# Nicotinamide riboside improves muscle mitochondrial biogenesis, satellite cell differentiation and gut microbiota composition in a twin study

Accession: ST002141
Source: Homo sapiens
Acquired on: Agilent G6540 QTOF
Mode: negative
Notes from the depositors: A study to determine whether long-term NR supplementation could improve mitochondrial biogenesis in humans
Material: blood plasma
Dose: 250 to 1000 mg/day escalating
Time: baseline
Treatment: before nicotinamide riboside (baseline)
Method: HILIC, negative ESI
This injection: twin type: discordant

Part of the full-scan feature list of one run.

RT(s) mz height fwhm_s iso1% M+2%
587 440.993 1.0e3 9 - -
588 468.993 9.6e2 21 - -
588 623.001 9.5e2 7 - -
588 348.991 9.5e2 8 - -
589 613.000 9.7e2 42 - -
590 300.993 1.2e3 66 - -
590 452.999 1.1e3 15 - -
590 384.990 9.7e2 12 - -
590 354.987 9.5e2 7 - -
591 406.992 1.1e3 76 - -
591 528.992 1.0e3 10 - -
591 382.994 9.8e2 18 - -
592 350.991 1.3e3 14 - -
592 634.998 1.1e3 12 - -
592 482.996 9.7e2 18 - -
593 390.996 1.1e3 20 - -
593 342.992 9.3e2 10 - -
593 430.995 1.1e3 40 - -
593 516.993 9.3e2 12 - -
594 419.001 9.6e2 4 - -
595 508.995 1.1e3 72 - -
595 358.992 1.0e3 4 - -
595 480.994 9.7e2 6 - -
596 356.994 1.4e3 49 - -
596 598.999 9.8e2 18 - -
598 372.991 1.0e3 11 - -
598 452.995 1.0e3 17 - -
598 334.994 9.4e2 13 - -
599 280.987 9.6e2 16 - -
599 388.991 1.1e3 8 - -
599 294.986 1.1e3 28 - -
599 458.992 1.0e3 54 - -
599 510.991 9.6e2 16 - -
599 186.104 9.3e2 24 - -
600 180.973 9.5e2 35 - -
601 432.994 9.7e2 26 - -
601 418.993 1.1e3 14 - -
601 582.996 9.6e2 62 - -
602 482.996 1.1e3 17 - -
602 470.995 1.0e3 27 - -
603 338.997 1.2e3 8 - -
603 474.991 9.6e2 17 - -
604 490.994 1.2e3 31 - -
604 344.989 1.2e3 14 - -
604 300.996 1.1e3 17 - -
604 322.994 1.1e3 17 - -
605 424.989 1.0e3 11 - -
606 456.993 1.1e3 56 - -
606 388.997 1.1e3 10 - -
606 296.997 1.1e3 12 - -
607 334.996 9.5e2 9 - -
607 472.999 1.0e3 38 - -
607 484.995 9.6e2 33 - -
608 396.992 1.1e3 34 - -
609 516.999 1.1e3 39 - -
609 180.988 1.0e3 26 - -
609 438.993 9.3e2 7 - -
610 532.997 1.0e3 18 - -
610 406.993 1.1e3 22 - -
611 526.995 9.6e2 22 - -
612 292.986 9.5e2 13 - -
613 346.997 9.4e2 16 - -
613 458.990 1.3e3 28 - -
613 336.992 9.9e2 15 - -
615 400.991 1.1e3 15 - -
615 536.997 9.4e2 28 - -
616 436.996 1.1e3 17 - -
617 440.995 1.2e3 50 - -
617 550.997 1.1e3 46 - -
617 592.996 9.4e2 9 - -
617 572.996 9.6e2 62 - -
618 314.990 1.2e3 12 - -
618 555.001 9.8e2 13 - -
618 422.999 1.2e3 54 - -
619 432.999 1.1e3 17 - -
619 486.998 9.6e2 25 - -
620 306.998 1.0e3 26 - -
621 602.999 9.5e2 31 - -
621 400.991 1.0e3 8 - -
621 524.994 1.0e3 21 - -
623 274.996 1.2e3 6 - -
623 259.000 1.2e3 34 - -
623 504.997 1.0e3 26 - -
623 617.003 1.0e3 9 - -
623 406.995 1.2e3 6 - -
623 472.995 1.2e3 24 - -
623 580.999 1.0e3 15 - -
623 452.998 1.0e3 21 - -
624 226.994 1.3e3 13 - -
624 488.991 9.4e2 6 - -
624 566.997 1.1e3 24 - -
624 532.993 1.0e3 6 - -
624 416.992 9.4e2 6 - -
625 490.997 1.2e3 11 - -
625 356.995 1.2e3 15 - -
626 268.987 1.2e3 31 - -
626 402.996 9.4e2 39 - -
626 336.990 1.1e3 15 - -
626 338.997 1.1e3 21 - -
627 418.994 1.1e3 38 - -
627 468.995 1.1e3 10 - -
627 388.997 9.6e2 5 - -
628 102.976 1.5e3 26 - -
628 305.000 1.0e3 5 - -
628 298.996 9.5e2 17 - -
628 356.990 1.2e3 5 - -
628 368.995 1.1e3 8 - -
629 522.995 1.0e3 17 - -
629 621.008 9.9e2 6 - -
629 747.002 9.4e2 10 - -
629 344.989 9.9e2 20 - -
630 434.994 1.0e3 13 - -
630 314.989 1.0e3 9 - -
631 470.990 9.3e2 4 - -
632 438.996 1.1e3 38 - -
633 344.983 1.0e3 10 - -
634 334.993 1.0e3 18 - -
634 448.995 9.4e2 30 - -
634 452.992 1.1e3 6 - -
634 562.998 1.1e3 57 - -
634 550.997 9.9e2 13 - -
634 444.984 9.4e2 8 - -
634 442.997 9.4e2 7 - -
635 698.998 9.6e2 25 - -
635 655.005 1.0e3 6 - -
635 154.974 9.9e2 28 - -
636 256.986 1.2e3 15 - -
636 318.985 9.9e2 5 - -
636 406.996 9.7e2 17 - -
637 180.974 1.4e3 27 - -
637 476.995 1.1e3 13 - -
637 456.992 1.1e3 10 - -
637 450.996 1.1e3 18 - -
637 565.000 9.8e2 9 - -
637 368.989 9.7e2 4 - -
637 711.003 9.6e2 15 - -
638 394.990 1.1e3 6 - -
638 464.999 1.0e3 16 - -
638 417.002 1.0e3 2 - -
638 408.997 9.5e2 7 - -
638 338.999 9.5e2 7 - -
639 400.990 1.2e3 13 - -
639 528.998 1.1e3 28 - -
639 384.992 1.0e3 15 - -
639 309.000 9.9e2 6 - -
639 742.997 9.8e2 9 - -
639 390.997 1.0e3 3 - -
639 392.992 1.0e3 4 - -
640 452.999 1.1e3 8 - -
640 338.994 9.7e2 5 - -
641 894.949 9.8e2 5 - -
643 318.989 1.1e3 4 - -
645 602.991 9.3e2 9 - -
646 432.995 1.0e3 25 - -
647 546.998 1.1e3 32 - -
647 552.998 9.6e2 10 - -
648 416.996 1.2e3 15 - -
648 714.998 9.8e2 11 - -
648 502.994 9.5e2 11 - -
649 440.998 1.3e3 5 - -
649 638.995 1.2e3 16 - -
650 354.990 1.3e3 8 - -
650 309.000 1.2e3 6 - -
650 448.993 1.1e3 3 - -
650 350.993 1.5e3 13 - -
650 576.997 9.4e2 9 - -
651 456.992 1.3e3 9 - -
651 408.996 1.0e3 7 - -
651 622.995 1.0e3 20 - -
651 524.994 1.0e3 15 - -
652 490.998 1.2e3 12 - -
652 322.996 1.0e3 14 - -
652 240.990 9.6e2 17 - -
653 670.999 1.2e3 15 - -
653 342.988 1.2e3 10 - -
653 332.998 1.1e3 2 - -
653 274.988 9.7e2 10 - -
653 721.004 9.4e2 4 - -
653 433.000 1.2e3 6 - -
653 606.996 1.1e3 12 - -
653 442.995 1.0e3 8 - -
653 404.992 9.9e2 5 - -
654 508.988 1.2e3 6 - -
654 384.992 1.2e3 10 - -
654 444.984 1.1e3 6 - -
654 670.991 1.1e3 4 - -
654 912.996 9.9e2 9 - -
654 428.989 9.9e2 8 - -
655 672.997 1.5e3 12 - -
655 572.991 1.4e3 9 - -
655 528.994 1.3e3 4 - -
655 418.991 1.3e3 16 - -
655 338.989 9.9e2 5 - -
655 608.993 9.5e2 13 - -
656 534.991 1.5e3 2 - -
656 628.992 1.4e3 5 - -
656 560.994 1.1e3 11 - -
656 464.992 1.0e3 8 - -
656 382.994 1.2e3 10 - -
656 480.989 1.1e3 8 - -
656 739.005 1.1e3 11 - -
656 260.997 9.5e2 7 - -
657 405.000 1.4e3 4 - -
657 434.995 1.3e3 13 - -
657 306.995 1.3e3 22 - -
657 354.995 1.2e3 7 - -
657 486.994 1.2e3 7 - -
657 715.005 1.1e3 9 - -
657 552.991 9.7e2 13 - -
657 470.996 1.4e3 21 - -
657 374.994 1.4e3 7 - -
657 566.992 1.1e3 8 - -
657 623.000 1.1e3 5 - -
658 230.993 1.1e3 4 - -
658 656.996 1.0e3 15 - -
658 704.996 1.0e3 15 - -
659 400.995 1.3e3 15 - -
659 538.998 1.3e3 9 - -
659 412.993 1.2e3 19 - -
659 510.996 1.2e3 22 - -
659 348.997 1.2e3 8 - -
659 256.991 1.1e3 7 - -
659 338.993 1.5e3 13 - -
659 493.002 1.3e3 5 - -
659 574.992 1.0e3 12 - -
659 242.989 9.6e2 11 - -
660 697.002 1.4e3 17 - -
660 831.004 1.3e3 44 - -
660 506.997 1.2e3 10 - -
660 380.993 1.2e3 13 - -
660 362.998 1.2e3 7 - -
660 316.987 1.1e3 9 - -
660 889.014 9.9e2 4 - -
660 1031.017 9.7e2 7 - -
660 818.998 9.4e2 6 - -
660 965.016 9.3e2 10 - -
661 614.993 1.5e3 7 - -
661 576.994 1.2e3 7 - -
661 1001.006 1.1e3 15 - -
661 594.989 1.1e3 6 - -
661 789.006 1.0e3 26 - -
661 480.995 1.5e3 8 - -
661 648.998 1.5e3 14 - -
661 620.996 1.4e3 17 - -
661 588.999 1.3e3 7 - -
662 524.996 1.4e3 31 - -
662 598.997 1.4e3 21 - -
662 236.981 1.3e3 15 - -
662 627.000 1.3e3 9 - -
662 342.992 1.3e3 11 - -
662 558.993 1.2e3 16 - -
662 608.992 1.1e3 6 - -
662 526.996 1.3e3 13 - -
662 328.987 1.3e3 3 - -
662 673.006 1.1e3 9 - -
662 790.999 1.0e3 9 - -
662 891.002 9.9e2 23 - -
663 594.996 1.5e3 17 - -
663 398.999 1.4e3 19 - -
663 548.996 1.3e3 21 - -
663 739.000 1.2e3 12 - -
664 546.997 1.4e3 15 - -
664 414.998 1.4e3 21 - -
664 330.987 1.3e3 6 - -
664 771.002 1.3e3 29 - -
664 685.000 1.3e3 38 - -
664 847.008 1.1e3 17 - -
664 909.004 1.1e3 24 - -
664 698.992 1.1e3 5 - -
664 246.992 1.0e3 5 - -
664 915.002 9.6e2 19 - -
664 989.005 9.4e2 14 - -
664 557.003 1.5e3 7 - -
664 568.999 1.5e3 32 - -
664 336.991 1.5e3 8 - -
664 570.996 1.4e3 14 - -
664 402.996 1.3e3 32 - -
664 481.000 1.3e3 2 - -
664 941.006 1.2e3 23 - -
664 370.996 1.2e3 18 - -
664 839.003 1.1e3 21 - -
665 602.995 1.4e3 15 - -
665 405.000 1.4e3 6 - -
665 364.995 1.3e3 3 - -
665 316.992 1.2e3 21 - -
665 776.999 1.1e3 18 - -
665 657.005 1.1e3 11 - -
665 406.992 1.5e3 24 - -
665 348.993 1.4e3 16 - -
665 741.001 1.3e3 68 - -
665 709.003 1.2e3 31 - -
665 284.996 1.1e3 17 - -
666 679.002 1.5e3 53 - -
666 779.004 1.3e3 27 - -
666 496.996 1.3e3 28 - -
666 242.991 1.1e3 6 - -
666 821.014 9.8e2 5 - -
667 487.000 1.5e3 6 - -
667 302.986 1.3e3 4 - -
667 274.987 1.2e3 7 - -
667 863.003 1.1e3 50 - -
667 897.006 1.1e3 56 - -
667 925.007 1.0e3 34 - -
667 446.994 1.5e3 17 - -
667 448.996 1.5e3 67 - -
667 804.998 1.3e3 23 - -
667 769.002 1.3e3 15 - -
667 807.003 1.2e3 11 - -
667 809.001 1.2e3 32 - -
667 707.000 1.1e3 23 - -
667 905.006 1.0e3 34 - -
668 733.002 1.5e3 89 - -
668 286.977 1.4e3 4 - -
668 751.001 1.2e3 22 - -
668 352.992 1.2e3 21 - -
668 250.994 1.2e3 24 - -
668 842.998 9.4e2 9 - -
668 514.997 1.4e3 22 - -
668 687.000 1.4e3 59 - -
668 723.000 1.3e3 24 - -
668 292.988 1.2e3 28 - -
668 939.005 1.1e3 23 - -
668 212.995 1.1e3 13 - -
668 893.006 1.1e3 54 - -
668 278.991 1.0e3 15 - -
668 246.998 1.0e3 9 - -
668 252.992 9.8e2 12 - -
669 412.990 1.5e3 4 - -
669 675.002 1.4e3 23 - -
669 887.005 1.2e3 38 - -
669 931.002 1.0e3 4 - -
670 606.998 1.5e3 42 - -
670 484.999 1.4e3 10 - -
670 572.990 1.4e3 5 - -
670 833.006 1.3e3 43 - -
670 753.003 1.2e3 30 - -
670 817.004 1.1e3 20 - -
670 366.997 1.1e3 15 - -
670 931.010 1.0e3 13 - -
670 334.991 1.4e3 35 - -
670 725.001 1.3e3 45 - -
670 342.992 1.2e3 7 - -
670 639.005 1.2e3 5 - -
670 739.000 1.1e3 10 - -
670 899.001 1.1e3 18 - -
670 1033.991 1.1e3 17 - -
670 200.997 1.0e3 10 - -
670 959.007 1.0e3 38 - -
671 821.003 1.4e3 19 - -
671 628.999 1.4e3 51 - -
671 819.003 1.4e3 62 - -
671 795.001 1.3e3 23 - -
671 622.990 1.2e3 7 - -
671 919.003 1.2e3 50 - -
671 785.002 1.2e3 29 - -
671 775.003 1.1e3 12 - -
671 364.990 1.0e3 6 - -
671 979.003 9.9e2 50 - -
672 614.999 1.3e3 35 - -
672 672.995 1.2e3 9 - -
672 386.992 1.5e3 29 - -
672 647.000 1.3e3 29 - -
672 775.008 1.2e3 11 - -
673 290.995 1.4e3 13 - -
673 412.995 1.3e3 13 - -
673 763.001 1.2e3 37 - -
673 1001.006 1.0e3 14 - -
673 1101.009 1.0e3 13 - -
673 631.000 1.5e3 20 - -
673 333.002 1.5e3 6 - -
673 516.993 1.4e3 9 - -
673 711.001 1.4e3 76 - -
673 651.002 1.3e3 34 - -
673 278.987 1.2e3 6 - -
673 316.993 1.2e3 4 - -
673 977.008 1.0e3 28 - -
673 246.993 9.5e2 5 - -
674 598.994 1.5e3 5 - -
674 712.995 1.2e3 12 - -
674 791.003 1.2e3 50 - -
674 330.992 1.1e3 7 - -
674 827.013 1.1e3 12 - -
674 923.004 1.0e3 5 - -
675 727.001 1.5e3 23 - -
675 638.996 1.4e3 27 - -
675 689.000 1.4e3 11 - -
675 811.002 1.2e3 61 - -
675 855.004 1.2e3 64 - -
675 282.998 1.2e3 9 - -
675 877.003 1.2e3 43 - -
675 892.999 1.0e3 7 - -
675 1011.000 9.7e2 18 - -
675 312.992 1.5e3 36 - -
675 330.988 1.4e3 6 - -
675 757.004 1.3e3 51 39 -
675 885.006 1.1e3 23 - -
675 266.991 1.1e3 15 - -
675 94.995 9.7e2 21 - -
676 729.002 1.5e3 69 - -
676 364.996 1.4e3 10 - -
